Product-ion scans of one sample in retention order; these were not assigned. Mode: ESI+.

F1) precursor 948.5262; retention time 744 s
86.097/20%
125.000/13%
184.074/100%
185.078/5%
912.562/3%
948.530/10%

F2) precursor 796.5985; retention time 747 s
60.082/4%
71.074/2%
86.097/22%
125.001/9%
139.016/2%
184.074/100%
185.078/5%
198.090/10%
796.593/8%

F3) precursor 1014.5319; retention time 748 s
71.074/3%
86.097/19%
98.985/3%
125.000/14%
184.074/100%
185.077/5%
1014.529/17%

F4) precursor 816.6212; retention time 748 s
60.082/3%
86.097/17%
125.000/9%
184.074/100%
185.078/3%
758.572/15%
759.576/4%

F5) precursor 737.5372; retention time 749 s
60.082/3%
86.097/17%
104.108/4%
125.000/9%
184.074/100%
185.077/3%
280.264/3%
554.472/14%
555.476/4%
737.537/6%

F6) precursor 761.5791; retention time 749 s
60.082/4%
86.097/21%
87.100/5%
125.000/12%
184.074/100%
185.077/29%
186.078/16%
761.581/5%

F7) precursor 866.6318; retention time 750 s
60.082/3%
86.097/16%
125.000/10%
184.074/100%
185.078/4%
808.586/11%
809.592/4%

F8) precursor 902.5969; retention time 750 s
86.097/21%
91.932/3%
125.000/11%
184.074/100%
185.078/5%
902.606/8%

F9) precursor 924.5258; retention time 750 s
86.097/18%
125.000/11%
184.074/100%
185.078/6%
924.526/13%

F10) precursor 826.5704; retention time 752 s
60.082/4%
86.097/18%
125.000/11%
184.074/100%
185.077/4%
826.576/9%

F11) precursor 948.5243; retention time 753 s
86.097/19%
125.000/12%
184.074/100%
185.078/5%

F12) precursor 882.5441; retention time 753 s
86.097/20%
125.000/11%
184.074/100%
185.078/7%
741.464/2%
810.603/2%
882.535/4%

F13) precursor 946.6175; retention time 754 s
71.074/2%
86.097/20%
125.000/13%
184.074/100%
185.078/4%
946.617/11%

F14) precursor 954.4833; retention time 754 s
86.097/21%
98.985/2%
125.000/13%
184.074/100%
185.078/6%
267.124/2%
954.489/12%

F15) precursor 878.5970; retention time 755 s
86.097/19%
125.000/11%
184.074/100%
185.077/5%
878.603/8%

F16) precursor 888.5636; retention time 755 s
86.097/17%
125.000/10%
184.074/100%
185.077/4%
830.525/15%
831.527/5%

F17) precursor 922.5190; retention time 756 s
71.074/2%
86.097/19%
125.000/13%
184.074/100%
185.078/4%
922.527/13%

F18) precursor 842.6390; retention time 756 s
60.082/3%
86.097/15%
125.000/8%
184.074/100%
185.078/3%
784.588/13%
785.591/5%

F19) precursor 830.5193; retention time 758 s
60.082/4%
86.097/21%
125.000/11%
184.074/100%
185.077/3%
830.525/10%

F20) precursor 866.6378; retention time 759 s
60.082/3%
86.097/17%
125.000/9%
184.074/100%
185.078/3%
808.587/14%
809.591/5%

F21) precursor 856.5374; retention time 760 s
60.082/3%
86.097/17%
125.000/10%
184.074/100%
185.078/5%
856.537/5%

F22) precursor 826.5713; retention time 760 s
60.082/4%
86.097/19%
125.000/10%
184.074/100%
185.078/6%
198.090/2%
768.590/2%
826.573/7%

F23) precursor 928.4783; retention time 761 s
71.074/3%
86.097/21%
125.000/14%
184.074/100%
185.078/5%
928.474/10%

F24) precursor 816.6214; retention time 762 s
60.082/3%
86.097/16%
125.000/9%
184.074/100%
185.078/3%
361.275/6%
758.572/16%
759.574/5%

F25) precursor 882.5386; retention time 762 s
67.055/2%
69.071/2%
71.086/2%
81.071/2%
83.087/2%
86.097/20%
95.086/4%
109.102/2%
125.000/11%
184.074/100%
185.078/7%
605.552/18%
606.556/4%
882.534/5%

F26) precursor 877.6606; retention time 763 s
86.097/18%
125.000/10%
146.982/3%
184.074/100%
185.078/3%
877.664/3%

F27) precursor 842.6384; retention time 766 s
60.082/3%
86.097/15%
125.000/9%
184.074/100%
185.078/4%
784.587/14%
785.590/5%

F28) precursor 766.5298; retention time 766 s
57.071/2%
60.082/4%
67.055/4%
69.071/2%
71.086/3%
79.055/2%
81.071/4%
86.097/20%
91.055/3%
93.071/3%
95.086/5%
125.000/10%
184.074/100%
185.077/3%
337.275/5%
341.306/2%
625.521/14%
626.524/4%

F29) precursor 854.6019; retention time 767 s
60.082/3%
86.097/18%
125.000/10%
184.074/100%
185.078/3%
854.606/11%

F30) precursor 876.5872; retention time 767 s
67.055/3%
71.074/4%
71.086/2%
81.071/4%
86.097/39%
91.930/3%
95.086/4%
125.000/11%
146.982/28%
184.074/100%
185.077/3%
657.544/28%
658.548/8%
781.530/3%
817.513/10%
818.519/2%
876.590/30%

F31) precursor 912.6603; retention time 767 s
86.097/16%
125.000/8%
184.074/100%
185.078/3%
854.606/19%
855.610/6%

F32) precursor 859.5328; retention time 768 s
60.082/4%
71.074/2%
86.097/21%
87.101/2%
125.000/11%
184.074/100%
185.078/8%
186.079/3%

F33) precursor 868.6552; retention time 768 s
86.097/16%
125.000/9%
184.074/100%
185.077/4%
810.603/15%
811.608/6%

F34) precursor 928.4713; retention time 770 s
71.074/2%
86.097/23%
125.000/14%
184.074/100%
185.078/5%
928.475/12%

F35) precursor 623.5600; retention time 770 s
55.055/9%
57.071/63%
59.061/6%
67.055/32%
69.071/57%
71.086/64%
79.055/8%
81.071/69%
83.086/49%
85.102/44%
91.929/19%
93.071/14%
95.086/76%
97.066/6%
97.102/48%
99.081/6%
104.108/8%
107.086/9%
109.102/38%
111.082/6%
111.117/9%
121.102/17%
123.117/17%
135.117/17%
137.133/7%
149.133/5%
265.252/8%
267.269/6%
339.291/75%
340.293/7%
341.306/92%
342.309/16%
398.920/5%
605.550/100%
606.554/23%
623.558/62%

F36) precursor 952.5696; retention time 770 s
71.074/2%
86.097/21%
125.000/14%
184.074/100%
185.078/6%
834.604/2%
952.557/11%

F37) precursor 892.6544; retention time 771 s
86.097/16%
125.000/9%
184.074/100%
185.078/3%
834.604/17%
835.606/6%

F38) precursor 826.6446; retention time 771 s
60.082/3%
86.097/16%
125.000/10%
184.074/100%
185.078/5%
768.593/7%

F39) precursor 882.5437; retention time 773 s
86.097/20%
125.000/12%
184.074/100%
185.078/5%
882.538/5%

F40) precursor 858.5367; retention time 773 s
60.082/3%
86.097/20%
125.000/10%
146.982/3%
184.074/100%
185.078/9%
858.544/5%

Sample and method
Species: Homo sapiens
Acquired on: Q-Exactive
Preparation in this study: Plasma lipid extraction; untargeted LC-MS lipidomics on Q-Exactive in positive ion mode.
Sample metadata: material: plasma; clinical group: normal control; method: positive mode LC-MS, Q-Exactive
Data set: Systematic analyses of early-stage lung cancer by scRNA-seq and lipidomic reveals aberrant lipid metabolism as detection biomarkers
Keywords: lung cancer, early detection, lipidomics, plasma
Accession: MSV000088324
